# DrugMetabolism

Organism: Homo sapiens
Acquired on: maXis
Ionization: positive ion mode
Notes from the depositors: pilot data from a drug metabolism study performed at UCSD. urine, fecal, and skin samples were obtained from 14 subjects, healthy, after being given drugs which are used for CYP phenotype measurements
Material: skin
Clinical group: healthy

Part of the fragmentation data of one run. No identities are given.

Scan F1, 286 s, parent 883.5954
(133.0839 1)
(879.6429 3)
(880.6501 1)
(881.5803 2)
(883.5953 100)

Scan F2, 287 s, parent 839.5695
(133.0834 1)
(835.6149 2)
(836.6222 1)
(837.5500 2)
(839.5695 100)

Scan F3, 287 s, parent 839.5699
(835.6182 2)
(836.6185 1)
(837.5567 1)
(839.5698 100)

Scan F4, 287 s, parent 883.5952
(133.0836 1)
(177.1107 1)
(879.6400 2)
(880.6375 1)
(883.5953 100)

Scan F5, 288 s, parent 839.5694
(835.6125 1)
(836.6264 1)
(837.5558 1)
(839.5690 100)

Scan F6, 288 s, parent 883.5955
(133.0828 1)
(879.6392 3)
(880.6433 2)
(881.5931 1)
(883.5958 100)

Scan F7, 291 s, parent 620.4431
(540.0089 2)
(617.4236 2)
(620.4424 100)

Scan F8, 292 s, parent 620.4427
(540.0074 2)
(617.4191 2)
(620.4425 100)

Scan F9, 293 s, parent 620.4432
(540.0075 2)
(620.4431 100)

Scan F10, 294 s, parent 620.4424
(540.0049 3)
(620.4429 100)

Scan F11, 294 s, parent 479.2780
(133.0834 9)
(136.9982 40)
(177.1127 7)
(193.0609 21)
(219.0047 100)
(220.0067 6)
(237.0146 16)
(275.0674 20)
(283.1736 8)
(293.0786 22)
(349.1398 52)
(350.1446 11)
(405.2038 25)
(423.2133 20)
(424.2184 5)
(465.3777 23)
(477.3150 7)
(479.2782 51)

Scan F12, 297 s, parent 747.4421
(445.2334 100)
(446.2367 25)
(447.2380 4)

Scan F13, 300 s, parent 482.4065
(85.0958 7)
(89.0558 29)
(99.1129 5)
(127.1437 8)
(133.0829 48)
(134.0844 5)
(177.1109 22)
(221.1398 5)
(239.1464 11)
(271.2614 7)
(283.1759 61)
(284.1794 10)
(421.3556 11)
(461.3221 10)
(463.3387 4)
(465.3798 100)
(466.3831 25)
(482.4083 42)

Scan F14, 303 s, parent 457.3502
(189.1625 1)
(207.1734 3)
(229.1568 2)
(233.1511 2)
(247.1699 1)
(437.3434 2)
(438.3537 2)
(455.3518 14)
(457.3500 100)

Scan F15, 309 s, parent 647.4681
(79.0581 1)
(89.0538 3)
(171.1238 1)
(173.0933 2)
(237.2564 2)
(251.1263 1)
(303.2221 1)
(337.1051 20)
(338.1161 2)
(407.2978 2)
(465.0167 2)
(639.7927 1)
(644.4160 2)
(644.4630 1)
(645.0932 2)
(645.4151 4)
(645.4591 5)
(647.4679 100)

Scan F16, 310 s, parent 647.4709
(85.0979 1)
(153.0620 2)
(164.0729 2)
(279.1673 2)
(292.2368 2)
(309.1522 2)
(337.1057 17)
(337.1462 2)
(338.1115 3)
(429.3803 2)
(439.3475 2)
(627.4684 2)
(644.0877 1)
(644.4432 2)
(644.9523 2)
(645.3709 3)
(645.4505 7)
(647.4652 100)

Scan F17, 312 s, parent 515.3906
(121.0648 1)
(144.0912 2)
(163.0781 1)
(203.1806 1)
(205.1590 1)
(206.0810 1)
(207.1749 1)
(211.1105 1)
(214.1197 1)
(239.1236 1)
(273.0220 1)
(392.2510 1)
(455.3171 1)
(482.3330 1)
(512.3301 2)
(513.2891 2)
(513.3605 9)
(515.3900 100)

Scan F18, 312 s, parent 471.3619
(95.0785 2)
(109.0987 2)
(138.9982 2)
(143.1046 3)
(145.0814 2)
(166.0876 3)
(189.1222 2)
(258.1643 2)
(273.2225 2)
(329.3050 2)
(335.2244 2)
(425.3383 2)
(452.3730 2)
(453.3340 4)
(454.3397 2)
(469.2695 2)
(469.3356 6)
(471.3600 100)

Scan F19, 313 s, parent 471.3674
(157.1049 2)
(169.0861 2)
(173.1270 2)
(231.0105 2)
(259.0811 4)
(297.2325 2)
(315.0988 3)
(315.1452 2)
(333.1075 3)
(343.1405 2)
(371.2074 3)
(389.1679 10)
(423.3264 2)
(425.3419 2)
(451.3381 3)
(468.3731 2)
(469.3323 4)
(471.3641 100)

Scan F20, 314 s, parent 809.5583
(87.0385 2)
(137.1048 2)
(177.1056 3)
(337.1059 3)
(338.1069 2)
(357.0181 2)
(383.3154 4)
(449.2959 3)
(495.2570 10)
(496.2667 3)
(805.5025 2)
(805.6163 2)
(806.0298 4)
(806.4318 3)
(806.5086 3)
(806.5516 4)
(807.5420 5)
(809.5561 100)

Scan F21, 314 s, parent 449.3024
(85.0990 2)
(152.9914 4)
(162.9794 2)
(180.9851 10)
(181.9849 2)
(198.9980 3)
(237.0527 2)
(239.1485 2)
(311.1275 2)
(339.1602 2)
(367.1864 2)
(369.2981 13)
(370.3033 3)
(387.3257 3)
(429.3351 2)
(431.3491 2)
(447.2872 3)
(449.3027 100)

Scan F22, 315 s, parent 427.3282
(89.0555 3)
(95.0807 2)
(151.0964 1)
(211.1513 1)
(243.1782 3)
(347.3178 3)
(379.3460 1)
(381.3162 11)
(382.3187 3)
(393.3447 2)
(395.3227 1)
(407.3373 2)
(409.3566 2)
(411.3672 4)
(425.3411 4)
(425.3869 2)
(425.4438 2)
(427.3302 100)

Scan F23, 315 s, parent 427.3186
(89.0540 3)
(151.0956 7)
(340.1969 2)
(340.2759 4)
(347.3136 8)
(381.3164 5)
(382.3203 3)
(385.1717 2)
(393.3503 4)
(409.3134 4)
(410.3472 2)
(411.3273 2)
(411.3647 8)
(412.3549 4)
(425.2916 3)
(425.3488 5)
(425.4511 4)
(427.3123 100)

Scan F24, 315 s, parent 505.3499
(87.0424 1)
(146.1100 1)
(199.0894 1)
(217.2018 1)
(224.1603 1)
(225.0996 1)
(245.1511 1)
(369.3004 1)
(377.1963 1)
(381.3100 1)
(421.3680 1)
(487.2587 1)
(489.3810 1)
(502.2683 1)
(502.3777 22)
(503.3448 5)
(503.3774 7)
(505.3512 100)

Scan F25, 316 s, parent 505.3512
(138.0831 1)
(151.0726 1)
(163.1158 1)
(171.0581 1)
(193.1035 1)
(199.0868 1)
(279.2324 1)
(355.2001 1)
(369.3117 2)
(409.2213 1)
(416.3862 1)
(458.1870 1)
(485.3796 1)
(502.3783 15)
(503.3289 5)
(503.3889 4)
(503.4290 1)
(505.3506 100)

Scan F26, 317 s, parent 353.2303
(134.1020 3)
(145.1088 3)
(156.1340 3)
(163.1113 5)
(185.1477 3)
(187.1109 3)
(221.1466 3)
(235.2454 6)
(258.8724 4)
(266.2517 3)
(277.2825 5)
(283.1769 3)
(313.2982 3)
(314.2918 7)
(319.2972 4)
(331.3109 6)
(351.2783 3)
(353.2298 100)

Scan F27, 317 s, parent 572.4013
(81.0246 17)
(117.0881 64)
(118.0934 15)
(175.1336 40)
(186.1243 45)
(215.1390 35)
(244.1714 24)
(255.1546 19)
(283.2589 20)
(313.1995 15)
(337.1028 16)
(365.1349 14)
(563.3705 17)
(569.3616 82)
(569.4531 16)
(569.8615 100)
(570.3696 14)
(570.8566 18)

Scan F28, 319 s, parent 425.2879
(134.9818 1)
(135.1172 1)
(145.0676 1)
(169.0877 1)
(287.1867 1)
(325.2948 1)
(349.1770 1)
(366.4072 1)
(367.1520 1)
(374.3249 1)
(378.3747 1)
(381.3145 1)
(381.3470 1)
(408.3795 1)
(423.3303 1)
(423.4338 2)
(423.5146 1)
(425.2885 100)

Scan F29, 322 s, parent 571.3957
(81.0278 39)
(97.0591 14)
(101.0928 15)
(115.0704 51)
(117.0871 21)
(156.0964 14)
(173.1074 13)
(175.1326 12)
(185.1164 65)
(186.1266 22)
(193.1223 15)
(214.1388 26)
(243.1566 15)
(261.1107 18)
(272.1814 19)
(568.3503 14)
(568.4219 14)
(569.4103 100)

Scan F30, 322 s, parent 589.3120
(87.0396 9)
(117.0873 22)
(133.0909 9)
(149.0607 11)
(175.1300 17)
(189.1590 8)
(233.1710 11)
(295.1538 9)
(301.2103 8)
(323.1392 15)
(349.2638 9)
(411.3625 21)
(471.3543 9)
(533.2533 9)
(586.3218 10)
(586.3930 17)
(587.4125 100)
(589.3115 92)

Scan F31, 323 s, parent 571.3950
(81.0266 13)
(102.1086 11)
(115.0740 41)
(117.0900 13)
(133.0813 11)
(185.1159 68)
(214.1387 44)
(284.2707 12)
(387.2372 25)
(445.2750 11)
(503.3199 11)
(551.4503 11)
(561.3621 12)
(568.3796 27)
(568.8689 14)
(569.3310 25)
(569.4043 100)
(569.5240 19)

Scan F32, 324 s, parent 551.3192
(133.0824 1)
(178.1189 1)
(205.1452 1)
(251.1266 1)
(275.1980 1)
(279.2183 1)
(283.2707 1)
(347.1743 1)
(433.3156 1)
(449.2436 2)
(451.2675 2)
(477.2473 5)
(478.2447 1)
(495.2491 2)
(549.2985 11)
(549.3708 4)
(549.4227 1)
(551.3198 100)

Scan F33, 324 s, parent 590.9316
(99.0764 29)
(108.0834 74)
(117.0887 90)
(118.0916 35)
(137.1033 81)
(146.1124 21)
(175.1316 100)
(176.1333 43)
(204.1543 78)
(233.1763 70)
(325.1260 22)
(411.3665 34)
(587.4129 54)
(587.8406 20)
(587.9086 81)
(588.4167 46)
(589.3161 26)
(589.3876 33)

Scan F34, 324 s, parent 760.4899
(115.1052 6)
(173.1561 5)
(175.1351 12)
(283.2643 13)
(309.2789 5)
(322.2411 8)
(337.1077 5)
(337.1305 4)
(365.1317 8)
(443.3173 6)
(599.4655 5)
(757.3467 6)
(757.5527 5)
(758.0045 17)
(758.4098 10)
(758.4511 5)
(758.5243 21)
(760.4830 100)

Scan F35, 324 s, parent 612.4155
(175.1308 6)
(191.0538 6)
(383.3763 4)
(393.3471 6)
(394.3529 7)
(411.3654 24)
(412.3665 6)
(429.3847 6)
(609.3346 18)
(609.3819 6)
(609.4247 8)
(609.5099 6)
(609.8507 7)
(609.9301 4)
(610.3369 7)
(610.4135 6)
(610.4498 5)
(612.4145 100)

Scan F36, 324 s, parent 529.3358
(177.0513 14)
(179.0587 9)
(223.0618 28)
(224.0654 12)
(251.0545 85)
(252.0617 10)
(269.0714 32)
(279.1226 10)
(307.1239 18)
(308.1240 9)
(325.1286 100)
(381.1912 52)
(425.2594 11)
(455.2562 12)
(508.4053 16)
(509.4016 20)
(526.3973 9)
(527.3899 23)

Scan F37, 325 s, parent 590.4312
(99.0769 14)
(108.0826 54)
(117.0879 84)
(137.1044 56)
(166.1278 26)
(175.1313 97)
(176.1345 10)
(204.1573 18)
(233.1756 68)
(291.2202 24)
(411.3626 43)
(429.3631 15)
(587.3193 11)
(587.4160 100)
(587.9161 39)
(588.4097 30)
(588.9150 9)
(590.4324 9)

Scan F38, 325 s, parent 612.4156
(117.0880 3)
(163.0514 2)
(233.1723 2)
(245.2264 2)
(259.0422 2)
(283.2567 2)
(299.2572 2)
(337.1067 3)
(352.2866 2)
(411.3631 2)
(429.3709 2)
(609.2953 2)
(609.3384 6)
(609.4343 4)
(609.8542 2)
(609.9191 6)
(610.3527 2)
(612.4152 100)

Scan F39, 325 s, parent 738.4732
(149.0559 8)
(177.1118 9)
(242.2301 4)
(325.2067 4)
(365.1377 6)
(389.2810 7)
(435.2145 5)
(556.4614 7)
(716.5126 4)
(735.3886 8)
(735.5222 100)
(735.7467 5)
(735.9846 14)
(736.2061 4)
(736.3907 14)
(736.5251 79)
(736.9216 6)
(738.4730 71)

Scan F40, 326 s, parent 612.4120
(117.0871 3)
(197.1155 3)
(223.0712 2)
(283.2633 9)
(284.2659 3)
(293.2141 2)
(331.1858 2)
(331.2298 2)
(371.2475 2)
(609.3473 3)
(609.4136 9)
(609.4531 7)
(609.5251 2)
(609.9199 2)
(610.3494 3)
(610.4051 4)
(610.5693 2)
(612.4155 100)

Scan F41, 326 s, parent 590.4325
(87.0399 9)
(99.0785 6)
(101.0931 8)
(108.0826 63)
(115.0717 9)
(117.0882 29)
(137.1043 29)
(146.1094 9)
(157.1200 9)
(166.1264 12)
(175.1311 52)
(204.1537 17)
(233.1733 19)
(411.3638 17)
(587.4136 100)
(587.9126 10)
(588.4164 40)
(590.4269 5)

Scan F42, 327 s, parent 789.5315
(184.0724 1)
(195.0936 1)
(295.2654 1)
(309.2744 2)
(310.2835 1)
(337.0895 1)
(445.2353 1)
(785.5487 4)
(785.9379 1)
(786.0458 3)
(786.5643 4)
(786.6177 2)
(787.4669 1)
(787.4971 2)
(787.5448 2)
(787.6367 1)
(787.9962 2)
(789.5324 100)

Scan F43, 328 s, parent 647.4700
(108.0827 2)
(115.0732 2)
(117.0901 2)
(133.0824 2)
(177.1120 2)
(217.1037 2)
(253.2125 3)
(337.1042 11)
(527.3918 3)
(644.0995 2)
(644.4417 6)
(644.6122 2)
(644.7640 2)
(644.9509 4)
(645.3928 3)
(645.4433 6)
(645.4923 2)
(647.4673 100)

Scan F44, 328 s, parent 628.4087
(87.0399 4)
(89.0535 9)
(99.0754 3)
(117.0883 6)
(133.0835 8)
(157.1204 3)
(177.1109 4)
(325.1920 3)
(387.2418 3)
(545.4010 20)
(546.4146 7)
(625.0460 3)
(625.3689 3)
(625.4501 3)
(626.4288 3)
(626.4622 3)
(626.8417 5)
(628.4089 100)

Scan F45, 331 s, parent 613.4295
(151.0907 1)
(209.1351 1)
(300.2928 2)
(305.1327 1)
(310.2773 1)
(427.3636 1)
(531.3447 1)
(597.4459 1)
(610.3279 1)
(610.4383 2)
(610.8732 1)
(610.9286 1)
(611.1177 1)
(611.3354 1)
(611.4053 5)
(611.4886 1)
(611.8984 2)
(613.4283 100)

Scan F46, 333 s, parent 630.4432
(81.0257 30)
(117.0889 87)
(157.1017 35)
(175.1316 63)
(186.1232 100)
(215.1442 44)
(233.1754 44)
(244.1685 46)
(291.2222 17)
(302.2105 21)
(325.1999 17)
(331.2114 18)
(389.2517 28)
(425.3776 16)
(447.2866 22)
(487.3247 16)
(505.3318 39)
(627.4358 17)

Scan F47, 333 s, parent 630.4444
(81.0259 33)
(117.0864 61)
(157.0999 24)
(157.1221 21)
(173.1145 15)
(175.1320 44)
(177.1172 17)
(186.1232 100)
(215.1452 70)
(233.1780 29)
(244.1668 26)
(273.1817 15)
(389.2513 22)
(425.3835 17)
(447.2953 27)
(505.3304 22)
(563.3732 23)
(621.4114 34)

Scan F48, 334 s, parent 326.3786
(186.2199 3)
(326.3791 100)

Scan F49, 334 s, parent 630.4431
(81.0275 33)
(99.0774 18)
(115.0725 44)
(117.0883 37)
(157.0997 51)
(175.1311 50)
(177.1141 18)
(185.1156 19)
(186.1224 100)
(215.1456 54)
(233.1711 31)
(244.1676 51)
(273.1868 27)
(389.2568 22)
(425.3817 17)
(447.2967 38)
(505.3353 33)
(627.4384 21)

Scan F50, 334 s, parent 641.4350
(115.0707 2)
(117.0870 3)
(133.0966 1)
(157.1225 2)
(177.1120 2)
(186.1254 1)
(244.1663 1)
(253.2150 3)
(325.1992 4)
(337.1090 3)
(625.4436 1)
(638.4330 2)
(638.6296 2)
(638.9559 2)
(639.3743 2)
(639.4323 3)
(639.5063 4)
(641.4346 100)

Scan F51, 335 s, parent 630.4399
(81.0267 48)
(99.0791 28)
(115.0729 98)
(117.0878 53)
(156.0917 28)
(175.1285 28)
(185.1156 72)
(186.1231 100)
(214.1373 29)
(215.1453 48)
(243.1564 30)
(244.1666 49)
(387.2354 30)
(447.2948 32)
(505.3368 27)
(621.4169 30)
(627.4268 39)
(628.7463 55)

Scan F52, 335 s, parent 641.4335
(89.0544 3)
(115.0715 2)
(133.0839 3)
(175.1366 3)
(211.1306 2)
(215.1432 3)
(255.2280 3)
(325.2020 10)
(326.2036 2)
(337.1072 9)
(638.4305 5)
(638.6190 3)
(639.3945 5)
(639.4412 5)
(639.5107 10)
(639.8285 3)
(639.9328 2)
(641.4350 100)

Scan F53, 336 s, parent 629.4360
(81.0279 30)
(115.0728 56)
(117.0884 25)
(173.1138 19)
(175.1300 20)
(185.1147 74)
(186.1214 28)
(214.1360 51)
(215.1462 17)
(233.1768 26)
(243.1559 27)
(325.1942 18)
(387.2406 20)
(445.2740 28)
(626.4114 17)
(626.4915 17)
(627.3998 100)
(627.9008 79)

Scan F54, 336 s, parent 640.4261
(95.0862 3)
(113.1313 3)
(115.0741 3)
(133.0818 4)
(157.1177 3)
(227.2007 3)
(255.2354 3)
(291.2208 3)
(325.2019 6)
(326.2032 3)
(337.1006 7)
(467.3143 3)
(637.3560 4)
(637.4526 3)
(637.4923 4)
(637.9531 7)
(638.4330 5)
(640.4274 100)

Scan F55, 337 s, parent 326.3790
(186.2204 2)
(326.3788 100)

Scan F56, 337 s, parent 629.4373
(81.0255 20)
(101.0886 12)
(115.0747 65)
(117.0859 43)
(157.1077 13)
(175.1326 23)
(185.1134 100)
(214.1384 18)
(233.1724 26)
(243.1577 24)
(255.2350 17)
(309.2774 13)
(325.2017 18)
(626.4079 83)
(626.9127 38)
(627.0923 12)
(627.4117 67)
(627.9178 22)

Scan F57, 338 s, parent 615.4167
(81.0233 30)
(87.0404 43)
(117.0874 44)
(133.0831 27)
(137.1034 21)
(200.1208 97)
(203.1309 27)
(229.1415 20)
(233.1757 30)
(255.2368 23)
(261.1695 31)
(282.2840 22)
(612.3874 25)
(612.4086 24)
(612.5326 67)
(613.4056 45)
(613.5327 44)
(615.4217 100)

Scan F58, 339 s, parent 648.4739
(99.0765 16)
(101.0926 14)
(108.0817 37)
(115.0721 14)
(117.0875 100)
(118.0898 14)
(137.1057 22)
(146.1078 15)
(166.1258 32)
(175.1312 89)
(204.1539 23)
(233.1751 68)
(278.9906 29)
(337.1046 45)
(577.3197 14)
(644.9451 78)
(645.3924 23)
(645.4567 53)

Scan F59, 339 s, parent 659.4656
(81.0260 28)
(99.0757 32)
(117.0867 41)
(157.1033 61)
(175.1302 46)
(186.1221 100)
(215.1432 34)
(233.1734 34)
(244.1664 26)
(291.2206 22)
(302.7108 32)
(379.1347 29)
(505.3357 27)
(656.5171 36)
(656.5502 32)
(657.4797 58)
(657.9576 23)
(659.4647 44)

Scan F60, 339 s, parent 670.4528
(89.0579 5)
(117.0863 3)
(186.1254 3)
(241.2086 3)
(311.3061 3)
(365.1351 4)
(366.1366 3)
(666.9607 7)
(667.3929 7)
(667.4588 11)
(667.5063 10)
(667.7892 5)
(667.9795 4)
(668.1260 3)
(668.3824 3)
(668.4651 4)
(668.5162 7)
(670.4562 100)

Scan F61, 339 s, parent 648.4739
(87.0397 9)
(101.0921 10)
(108.0827 50)
(115.0728 18)
(117.0882 84)
(137.1038 58)
(166.1268 38)
(175.1319 100)
(195.1504 16)
(204.1538 51)
(233.1751 72)
(234.1779 11)
(262.1960 17)
(291.2174 34)
(337.1048 29)
(367.2724 10)
(644.9521 47)
(645.4536 45)

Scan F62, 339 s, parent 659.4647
(81.0274 23)
(117.0879 100)
(157.1050 30)
(175.1319 51)
(186.1233 100)
(215.1451 50)
(233.1738 22)
(244.1679 67)
(291.2140 17)
(331.2041 17)
(360.2439 15)
(389.2524 19)
(447.2868 32)
(505.3339 26)
(563.3675 15)
(656.5351 21)
(657.4883 48)
(659.4731 21)

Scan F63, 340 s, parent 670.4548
(117.0872 1)
(186.1240 2)
(215.1435 3)
(241.2139 2)
(244.1641 2)
(325.1984 3)
(365.1388 6)
(366.1411 2)
(553.4325 1)
(666.9620 4)
(667.3757 4)
(667.4582 4)
(667.5015 4)
(667.7881 3)
(667.9713 4)
(668.1201 2)
(668.4741 5)
(670.4533 100)

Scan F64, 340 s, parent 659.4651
(81.0269 32)
(99.0776 13)
(117.0872 56)
(157.1012 31)
(157.1206 20)
(175.1309 44)
(177.1171 16)
(186.1238 100)
(215.1437 52)
(233.1733 25)
(244.1657 50)
(273.1881 46)
(302.2087 26)
(389.2553 18)
(447.2921 38)
(505.3357 18)
(563.3757 17)
(657.4842 18)

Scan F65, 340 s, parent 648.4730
(87.0382 11)
(99.0759 19)
(108.0824 98)
(115.0725 30)
(117.0884 100)
(137.1040 71)
(157.1219 20)
(166.1270 50)
(175.1307 91)
(195.1478 17)
(204.1521 39)
(233.1777 57)
(262.1979 18)
(291.2173 28)
(337.1051 29)
(425.3104 11)
(644.9495 41)
(645.4500 27)

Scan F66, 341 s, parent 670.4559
(117.0877 2)
(175.1326 3)
(186.1254 2)
(197.0024 2)
(215.1413 2)
(273.1766 2)
(325.1966 2)
(365.1386 3)
(366.1451 1)
(666.9606 3)
(667.4581 7)
(667.5046 4)
(667.7802 4)
(667.9725 3)
(668.1265 2)
(668.3851 2)
(668.4990 3)
(670.4539 100)

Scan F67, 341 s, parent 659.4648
(81.0262 33)
(99.0762 27)
(115.0716 27)
(117.0867 63)
(157.1025 39)
(157.1182 22)
(175.1321 53)
(185.1180 17)
(186.1225 100)
(215.1452 53)
(233.1757 27)
(244.1660 54)
(302.2087 17)
(389.2550 29)
(447.2966 21)
(505.3387 19)
(621.4158 18)
(657.4847 23)

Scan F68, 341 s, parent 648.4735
(87.0404 27)
(99.0768 25)
(101.0916 15)
(108.0823 63)
(115.0717 28)
(117.0879 96)
(137.1045 54)
(157.1196 12)
(166.1274 42)
(175.1319 100)
(195.1485 25)
(204.1526 50)
(233.1750 68)
(262.1958 22)
(337.1051 41)
(644.4504 12)
(644.9540 30)
(645.4427 27)

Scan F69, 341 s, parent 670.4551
(117.0884 3)
(133.0849 2)
(186.1270 2)
(243.1531 2)
(244.1645 3)
(325.2017 2)
(365.1363 2)
(505.3448 1)
(666.9793 1)
(667.3854 2)
(667.4634 4)
(667.7892 1)
(667.9559 2)
(668.1170 3)
(668.3826 3)
(668.4857 2)
(668.9262 1)
(670.4553 100)

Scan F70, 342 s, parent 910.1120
(89.0550 5)
(133.0850 4)
(227.1959 4)
(255.2290 17)
(277.2217 3)
(428.3616 3)
(445.3740 6)
(467.3480 6)
(905.5323 3)
(905.5981 3)
(906.5167 3)
(906.5634 5)
(906.5997 4)
(907.1234 25)
(907.5753 12)
(907.6353 28)
(908.1446 14)
(910.1116 100)

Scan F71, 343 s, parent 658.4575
(81.0257 37)
(115.0717 54)
(117.0880 52)
(156.0925 35)
(157.1011 38)
(157.1205 28)
(175.1306 32)
(185.1144 100)
(186.1223 86)
(214.1347 71)
(215.1453 48)
(233.1740 33)
(243.1623 27)
(244.1648 45)
(272.1793 27)
(273.1870 43)
(389.2548 29)
(447.2944 27)

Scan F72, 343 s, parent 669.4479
(117.0878 7)
(157.1165 2)
(173.1171 2)
(217.1016 2)
(243.1591 3)
(311.2933 4)
(325.1976 6)
(365.1360 9)
(666.4679 6)
(666.5296 4)
(666.6443 3)
(666.7736 3)
(666.9303 2)
(666.9756 3)
(667.1768 2)
(667.4550 23)
(667.7839 10)
(669.4471 100)

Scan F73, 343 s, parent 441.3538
(121.0994 3)
(167.1100 2)
(171.1176 3)
(191.1765 3)
(209.0800 3)
(273.1891 2)
(303.1740 3)
(329.2458 2)
(380.3924 4)
(421.3401 3)
(423.3259 4)
(423.3708 2)
(424.3283 4)
(425.3407 6)
(427.3602 7)
(438.3417 13)
(439.3490 17)
(441.3580 100)

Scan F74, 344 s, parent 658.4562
(115.0723 45)
(117.0874 20)
(156.0964 23)
(157.1196 15)
(175.1307 23)
(185.1162 77)
(214.1364 71)
(233.1736 18)
(243.1646 16)
(272.1792 19)
(289.1960 17)
(313.1981 18)
(387.2353 19)
(447.2885 15)
(563.3793 15)
(655.4342 81)
(655.9333 100)
(656.4477 35)
